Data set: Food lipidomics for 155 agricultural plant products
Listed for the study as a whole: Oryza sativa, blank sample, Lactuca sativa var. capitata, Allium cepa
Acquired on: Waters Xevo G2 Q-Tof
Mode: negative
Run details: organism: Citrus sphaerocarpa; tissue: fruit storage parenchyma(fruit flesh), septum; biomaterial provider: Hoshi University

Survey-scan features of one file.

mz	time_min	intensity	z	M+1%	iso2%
320.7212	0.05	2.1e2	-	-	-
341.0488	0.06	1.8e2	-	-	-
100.9352	0.06	4.1e2	-	-	-
130.0438	0.06	2.4e2	-	-	-
161.8485	0.06	1.7e2	-	-	-
121.0382	0.07	2.3e2	-	-	-
303.9437	0.08	1.9e2	-	-	-
141.8674	0.08	1.9e2	-	-	-
127.8696	0.09	2.2e2	-	-	-
143.8664	0.09	1.2e2	-	-	-
320.7199	0.09	3.4e2	-	-	-
305.9297	0.09	3.0e2	-	-	-
106.0381	0.09	1.7e2	-	-	-
214.8757	0.10	1.5e2	-	-	-
116.0241	0.10	1.2e2	-	-	-
109.0427	0.10	3.7e2	-	-	-
187.8590	0.11	2.0e2	-	-	-
339.9234	0.11	1.4e2	-	-	-
257.8213	0.11	2.6e2	-	-	-
187.8661	0.12	2.6e2	-	-	-
199.8010	0.12	2.8e2	-	-	-
178.9814	0.12	2.4e2	-	-	-
100.9354	0.13	6.0e2	-	-	-
263.8906	0.13	2.0e2	-	-	-
145.9274	0.13	1.7e2	-	-	-
214.8864	0.13	1.7e2	-	-	-
142.8826	0.14	1.6e2	-	-	-
134.0408	0.14	2.6e2	-	-	-
324.7150	0.14	1.4e2	-	-	-
261.8898	0.15	4.0e2	-	-	-
160.8442	0.15	2.2e2	-	-	-
320.7144	0.16	2.5e2	-	-	-
257.8149	0.16	1.8e2	-	-	-
134.8644	0.16	1.7e2	-	-	-
259.8153	0.16	1.6e2	-	-	-
189.8575	0.17	1.2e2	-	-	-
101.9368	0.17	1.1e2	-	-	-
255.8269	0.18	2.7e2	-	-	-
125.8705	0.18	1.6e2	-	-	-
162.8356	0.18	1.5e2	-	-	-
162.8400	0.18	2.7e2	-	-	-
178.9780	0.18	2.4e2	-	-	-
257.8210	0.18	1.8e2	-	-	-
102.9501	0.18	1.7e2	-	-	-
195.8118	0.19	4.2e2	-	-	-
178.9722	0.19	3.4e2	-	-	-
263.8878	0.19	2.7e2	-	-	-
134.0367	0.19	2.7e2	-	-	-
142.8799	0.19	2.6e2	-	-	-
318.7233	0.19	2.6e2	-	-	-
220.8475	0.19	1.6e2	-	-	-
197.8106	0.19	4.5e2	-	-	-
106.0425	0.19	2.3e2	-	-	-
261.8953	0.20	4.9e2	-	-	-
109.0417	0.20	3.7e2	-	-	-
144.8818	0.20	2.0e2	-	-	-
125.8747	0.21	1.3e2	-	-	-
160.8419	0.21	3.5e2	-	-	-
134.8666	0.21	1.9e2	-	-	-
671.4710	0.21	1.9e2	-	-	-
125.0252	0.24	5.2e2	-	-	-
354.9072	0.24	2.6e2	-	-	-
650.2639	0.31	4.3e2	-	-	-
153.0947	0.38	5.5e2	-	-	-
285.9376	0.38	3.3e2	-	-	-
550.2376	0.41	4.8e2	-	-	-
490.8785	0.46	4.8e2	-	-	-
611.8498	0.46	3.6e2	-	-	-
734.8280	0.46	3.0e2	-	-	-
707.8472	0.48	2.1e2	-	-	-
707.3603	0.48	1.9e2	-	-	-
926.8401	0.50	6.0e2	1	50	-
425.1902	0.50	5.3e2	-	-	-
142.8860	0.50	3.7e2	-	-	-
734.8105	0.51	4.4e2	-	-	-
111.0770	0.51	3.8e2	-	-	-
111.0982	0.53	5.4e2	-	-	-
356.9030	0.53	5.4e2	-	-	-
979.7643	0.53	1.8e2	-	-	-
349.8791	0.53	1.2e2	-	-	-
389.9544	0.56	3.7e2	-	-	-
733.8232	0.56	3.1e2	-	-	-
611.3368	0.56	2.4e2	-	-	-
437.9635	0.57	1.7e2	-	-	-
355.8949	0.57	1.4e2	-	-	-
170.0013	0.57	1.3e2	-	-	-
489.3769	0.58	2.9e2	-	-	-
100.9321	0.60	1.6e2	-	-	-
135.0197	0.61	2.1e2	-	-	-
109.0441	0.61	1.9e2	-	-	-
487.8730	0.61	1.6e2	-	-	-
257.9847	0.63	4.3e2	-	-	-
448.9631	0.63	3.7e2	1	31	-
925.8447	0.63	2.0e2	-	-	-
286.7553	0.63	1.2e2	-	-	-
682.9127	0.64	3.5e2	-	-	-
611.8463	0.64	3.1e2	-	-	-
245.9474	0.65	3.7e2	-	-	-
301.9751	0.65	1.7e2	-	-	-
391.9734	0.67	1.3e2	-	-	-
611.3523	0.68	3.6e2	-	-	-
332.9516	0.68	3.0e2	-	-	-
587.8389	0.68	1.0e2	-	-	-
681.8987	0.71	5.7e2	-	-	-
926.8470	0.72	5.6e2	-	-	-
735.8217	0.72	3.2e2	-	-	-
639.8163	0.72	3.0e2	-	-	-
137.0084	0.72	1.4e2	-	-	-
322.7126	0.73	3.4e2	-	-	-
113.0144	0.73	1.6e2	-	-	-
184.9549	0.76	3.7e2	-	-	-
546.9255	0.76	1.5e2	-	-	-
925.8421	0.78	3.2e2	-	-	-
216.0186	0.78	1.7e2	-	-	-
702.8850	0.80	3.7e2	-	-	-
457.9429	0.80	1.8e2	-	-	-
437.9708	0.81	2.4e2	-	-	-
719.8540	0.81	2.0e2	-	-	-
130.9974	0.82	2.9e2	-	-	-
678.9016	0.82	1.3e2	-	-	-
490.8870	0.82	1.0e2	-	-	-
734.8191	0.84	4.3e2	-	-	-
979.7524	0.84	2.5e2	-	-	-
184.9520	0.84	1.9e2	-	-	-
391.9671	0.84	1.5e2	-	-	-
702.8710	0.85	3.5e2	-	-	-
195.9439	0.88	2.1e2	-	-	-
217.0189	0.88	2.1e2	-	-	-
391.9573	0.88	2.0e2	-	-	-
294.9936	0.88	1.9e2	-	-	-
297.9768	0.89	3.7e2	-	-	-
735.8315	0.89	3.1e2	-	-	-
139.9583	0.89	2.8e2	-	-	-
707.3740	0.89	1.9e2	-	-	-
400.8927	0.90	2.1e2	-	-	-
144.8778	0.90	1.7e2	-	-	-
448.9622	0.92	4.7e2	-	-	-
611.8453	0.92	4.0e2	-	-	-
113.0105	0.92	3.1e2	-	-	-
651.9449	0.92	1.9e2	-	-	-
983.9059	0.92	1.3e2	-	-	-
683.8986	0.92	1.1e2	-	-	-
140.9576	0.93	5.6e2	-	-	-
457.9377	0.93	3.3e2	-	-	-
926.8569	0.93	2.7e2	-	-	-
718.8434	0.93	1.0e2	-	-	-
130.9973	0.96	1.8e2	-	-	-
332.9513	1.01	2.7e2	-	-	-
390.9591	1.01	1.8e2	-	-	-
612.3549	1.01	1.2e2	-	-	-
139.9592	1.02	2.8e2	-	-	-
356.9040	1.02	2.5e2	-	-	-
392.0452	1.02	2.2e2	-	-	-
488.8656	1.03	5.0e2	-	-	-
109.0392	1.05	3.8e2	-	-	-
140.9658	1.05	2.9e2	-	-	-
289.9363	1.05	2.4e2	-	-	-
735.8154	1.05	1.6e2	-	-	-
682.9028	1.06	3.0e2	-	-	-
121.0363	1.06	1.2e2	-	-	-
318.9023	1.08	1.7e2	-	-	-
438.9694	1.09	1.9e2	-	-	-
928.8477	1.09	1.6e2	-	-	-
652.9507	1.09	1.0e2	-	-	-
457.9440	1.10	4.2e2	-	-	-
154.9993	1.12	2.2e2	-	-	-
517.3411	1.12	2.0e2	-	-	-
927.8677	1.12	1.1e2	-	-	-
703.8855	1.13	6.0e2	-	-	-
199.9438	1.14	5.2e2	-	-	-
734.8221	1.14	2.3e2	-	-	-
217.0141	1.14	2.2e2	-	-	-
297.9827	1.16	5.1e2	-	-	-
297.1481	1.16	2.4e2	-	-	-
257.9851	1.17	4.2e2	-	-	-
130.9978	1.18	3.2e2	-	-	-
195.9483	1.20	3.8e2	-	-	-
735.8295	1.20	3.2e2	-	-	-
457.9377	1.21	2.2e2	-	-	-
158.9761	1.21	2.0e2	-	-	-
331.9538	1.23	3.2e2	-	-	-
174.0147	1.23	2.3e2	-	-	-
219.0117	1.23	2.1e2	-	-	-
490.8806	1.23	1.4e2	-	-	-
651.9477	1.23	1.0e2	-	-	-
199.9387	1.25	4.2e2	-	-	-
228.9412	1.25	1.4e2	-	-	-
322.7121	1.26	3.4e2	-	-	-
671.4643	1.26	1.9e2	-	-	-
324.7104	1.27	3.4e2	-	-	-
682.9022	1.27	3.0e2	-	-	-
144.8821	1.27	2.9e2	-	-	-
154.9956	1.27	2.1e2	-	-	-
437.9758	1.28	1.5e2	-	-	-
611.8369	1.30	1.2e2	-	-	-
107.0266	1.30	1.2e2	-	-	-
99.9247	1.30	1.0e2	-	-	-
112.0100	1.31	4.6e2	-	-	-
311.1687	1.31	4.5e2	-	-	-
718.8509	1.31	1.2e2	-	-	-
301.9697	1.32	2.2e2	-	-	-
285.9415	1.34	3.6e2	-	-	-
457.9433	1.34	3.5e2	-	-	-
257.9816	1.34	2.9e2	-	-	-
100.9320	1.35	3.0e2	-	-	-
184.9546	1.35	2.7e2	-	-	-
681.9136	1.36	5.3e2	-	-	-
405.0283	1.36	3.2e2	-	-	-
438.9639	1.36	1.5e2	-	-	-
391.0291	1.38	4.9e2	-	-	-
297.9778	1.38	3.7e2	-	-	-
239.9689	1.38	1.3e2	-	-	-
217.0136	1.39	2.7e2	-	-	-
294.9986	1.39	2.1e2	-	-	-
586.8429	1.39	1.7e2	-	-	-
947.8164	1.39	1.6e2	-	-	-
155.0010	1.39	1.6e2	-	-	-
612.3520	1.39	1.6e2	-	-	-
331.9462	1.41	2.2e2	-	-	-
140.0247	1.41	1.7e2	-	-	-
200.9499	1.42	2.7e2	-	-	-
613.0271	1.42	9.9e1	-	-	-
155.9533	1.44	5.1e2	-	-	-
147.0280	1.44	3.3e2	-	-	-
683.9037	1.44	2.9e2	-	-	-
109.0388	1.45	3.2e2	-	-	-
142.8865	1.45	2.3e2	-	-	-
437.9662	1.45	1.5e2	-	-	-
115.0040	1.46	4.9e2	-	-	-
407.0039	1.46	4.8e2	-	-	-
293.1784	1.48	5.1e2	-	-	-
139.9555	1.50	4.8e2	-	-	-
193.0254	1.50	3.1e2	-	-	-
217.0196	1.50	1.5e2	-	-	-
199.9452	1.51	4.8e2	-	-	-
702.8717	1.51	2.6e2	-	-	-
356.8970	1.51	2.0e2	-	-	-
735.8279	1.51	1.9e2	-	-	-
927.8527	1.51	1.8e2	-	-	-
458.9454	1.51	3.4e2	-	-	-
457.9457	1.51	2.7e2	-	-	-
332.8922	1.51	1.7e2	-	-	-
116.0266	1.51	1.2e2	-	-	-
232.9877	1.52	3.8e2	-	-	-
331.9410	1.52	2.6e2	-	-	-
322.7108	1.53	5.2e2	-	-	-
405.0267	1.53	3.0e2	-	-	-
925.8454	1.53	1.4e2	-	-	-
320.7161	1.54	3.8e2	-	-	-
326.1890	1.54	2.3e2	-	-	-
195.9484	1.55	1.4e2	-	-	-
199.9422	1.56	3.9e2	-	-	-
139.9622	1.56	3.2e2	-	-	-
325.1830	1.57	4.6e2	-	-	-
184.9501	1.57	2.4e2	-	-	-
294.9975	1.57	2.2e2	-	-	-
130.0415	1.57	2.0e2	-	-	-
666.0641	1.60	1.9e2	-	-	-
672.4745	1.60	1.4e2	-	-	-
652.9571	1.60	1.2e2	-	-	-
184.9549	1.60	4.0e2	-	-	-
671.4691	1.60	1.5e2	-	-	-
489.8852	1.61	3.6e2	-	-	-
257.9478	1.61	1.6e2	-	-	-
100.9348	1.62	5.0e2	-	-	-
109.0423	1.62	3.5e2	-	-	-
695.4741	1.62	2.6e2	-	-	-
702.8897	1.62	2.0e2	-	-	-
400.8980	1.63	3.2e2	-	-	-
445.9638	1.63	1.7e2	-	-	-
99.9253	1.64	1.8e2	-	-	-
356.9043	1.64	1.3e2	-	-	-
337.2023	1.66	1.9e2	-	-	-
322.7080	1.67	4.5e2	-	-	-
144.8793	1.67	1.6e2	-	-	-
683.9162	1.68	2.2e2	-	-	-
702.8839	1.69	2.1e2	-	-	-
297.9783	1.70	4.4e2	-	-	-
703.8819	1.71	4.7e2	-	-	-
322.7132	1.71	4.3e2	-	-	-
285.9418	1.71	2.6e2	-	-	-
332.9537	1.72	1.9e2	-	-	-
926.8425	1.72	1.9e2	-	-	-
113.0144	1.72	1.4e2	-	-	-
257.9872	1.74	3.7e2	-	-	-
283.9604	1.74	2.5e2	-	-	-
184.9530	1.75	4.5e2	-	-	-
315.9061	1.75	3.7e2	-	-	-
279.9073	1.75	2.6e2	-	-	-
458.9565	1.75	1.9e2	-	-	-
489.8805	1.77	3.5e2	-	-	-
142.8837	1.77	2.9e2	-	-	-
193.0238	1.78	4.7e2	-	-	-
420.9937	1.78	2.6e2	-	-	-
167.9533	1.78	2.6e2	-	-	-
405.0259	1.79	3.8e2	-	-	-
142.8808	1.79	1.7e2	-	-	-
339.1989	1.79	5.1e2	-	-	-
195.9469	1.79	4.2e2	-	-	-
184.9592	1.79	2.6e2	-	-	-
144.8804	1.79	1.6e2	-	-	-
671.4633	1.80	3.0e2	-	-	-
130.9983	1.80	1.2e2	-	-	-
100.9307	1.81	4.9e2	-	-	-
141.9379	1.81	1.1e2	-	-	-
99.9274	1.83	3.7e2	-	-	-
331.9490	1.83	2.8e2	-	-	-
702.8731	1.83	1.6e2	-	-	-
115.0042	1.85	4.6e2	-	-	-
285.9474	1.85	2.4e2	-	-	-
199.9485	1.86	4.1e2	-	-	-
318.7185	1.86	2.0e2	-	-	-
257.9849	1.87	4.4e2	-	-	-
458.9442	1.87	1.5e2	-	-	-
680.9011	1.87	4.5e2	-	-	-
405.0245	1.87	4.0e2	-	-	-
232.9818	1.87	2.1e2	-	-	-
448.9615	1.88	5.9e2	1	30	-
703.8855	1.89	1.5e2	-	-	-
130.0425	1.90	1.1e2	-	-	-
683.9134	1.91	4.1e2	-	-	-
142.8852	1.91	1.8e2	-	-	-
452.2813	1.92	4.9e2	-	-	-
109.0401	1.93	4.0e2	-	-	-
489.8637	1.93	1.9e2	-	-	-
407.0028	1.94	5.5e2	-	-	-
100.9350	1.95	5.8e2	-	-	-
457.9516	1.96	4.2e2	-	-	-
695.4625	1.96	2.3e2	-	-	-
703.8931	1.96	1.4e2	-	-	-
134.0335	1.96	3.0e2	-	-	-
167.9577	1.96	1.7e2	-	-	-
283.9627	1.96	1.1e2	-	-	-
458.9488	1.97	3.9e2	-	-	-
285.9442	1.97	1.7e2	-	-	-
324.7140	1.99	1.6e2	-	-	-
257.9837	2.00	2.8e2	-	-	-
702.8772	2.00	1.7e2	1	56	-
925.8449	2.01	2.4e2	-	-	-
681.9034	2.02	2.9e2	-	-	-
488.8767	2.02	4.9e2	-	-	-
489.8725	2.03	3.0e2	-	-	-
566.3494	2.03	2.6e2	-	-	-
324.7223	2.03	1.8e2	-	-	-
436.9648	2.04	4.7e2	-	-	-
285.9481	2.04	2.6e2	-	-	-
144.8813	2.04	2.1e2	-	-	-
449.9660	2.04	1.8e2	-	-	-
109.0364	2.05	3.2e2	-	-	-
390.9570	2.05	1.9e2	-	-	-
182.8401	2.05	1.6e2	-	-	-
195.9487	2.06	2.9e2	-	-	-
510.8487	2.06	1.9e2	-	-	-
546.9244	2.06	1.6e2	-	-	-
154.9957	2.06	1.4e2	-	-	-
407.0046	2.07	3.8e2	-	-	-
320.7189	2.08	6.0e2	-	-	-
438.9618	2.08	1.5e2	-	-	-
129.0204	2.09	5.8e2	-	-	-
155.9547	2.09	4.6e2	-	-	-
199.9465	2.09	2.7e2	-	-	-
680.9003	2.09	2.4e2	-	-	-
167.9507	2.09	2.2e2	-	-	-
217.0185	2.10	1.8e2	-	-	-
682.9120	2.10	1.6e2	-	-	-
391.9691	2.10	1.1e2	-	-	-
322.7133	2.11	3.5e2	-	-	-
193.0277	2.11	2.8e2	-	-	-
120.0577	2.11	1.7e2	-	-	-
174.0165	2.12	1.2e2	-	-	-
445.9603	2.13	1.1e2	-	-	-
193.0228	2.14	3.0e2	-	-	-
147.0337	2.15	1.6e2	-	-	-
756.3859	2.16	3.2e2	-	-	-
99.9269	2.16	3.1e2	-	-	-
1001.3397	2.17	4.8e2	-	-	-
279.9134	2.17	3.4e2	-	-	-
257.9487	2.17	1.6e2	-	-	-
115.0055	2.19	3.8e2	-	-	-
757.4120	2.19	2.9e2	-	-	-
662.3413	2.19	1.9e2	-	-	-
458.9601	2.19	1.6e2	-	-	-
289.9392	2.19	1.5e2	-	-	-
297.9788	2.21	4.0e2	-	-	-
320.7144	2.23	4.7e2	-	-	-
285.9409	2.23	3.3e2	-	-	-
180.8409	2.24	5.2e2	-	-	-
112.0108	2.24	3.9e2	-	-	-
140.9639	2.24	3.1e2	-	-	-
324.7154	2.25	2.8e2	-	-	-
118.9255	2.25	1.6e2	-	-	-
257.9799	2.26	1.5e2	-	-	-
294.9914	2.27	1.5e2	-	-	-
331.9517	2.28	3.2e2	-	-	-
695.4612	2.29	3.5e2	-	-	-
109.0404	2.30	4.7e2	-	-	-
551.3471	2.30	4.3e2	-	-	-
322.7198	2.30	4.1e2	-	-	-
129.0160	2.30	3.9e2	-	-	-
390.9625	2.30	2.1e2	-	-	-
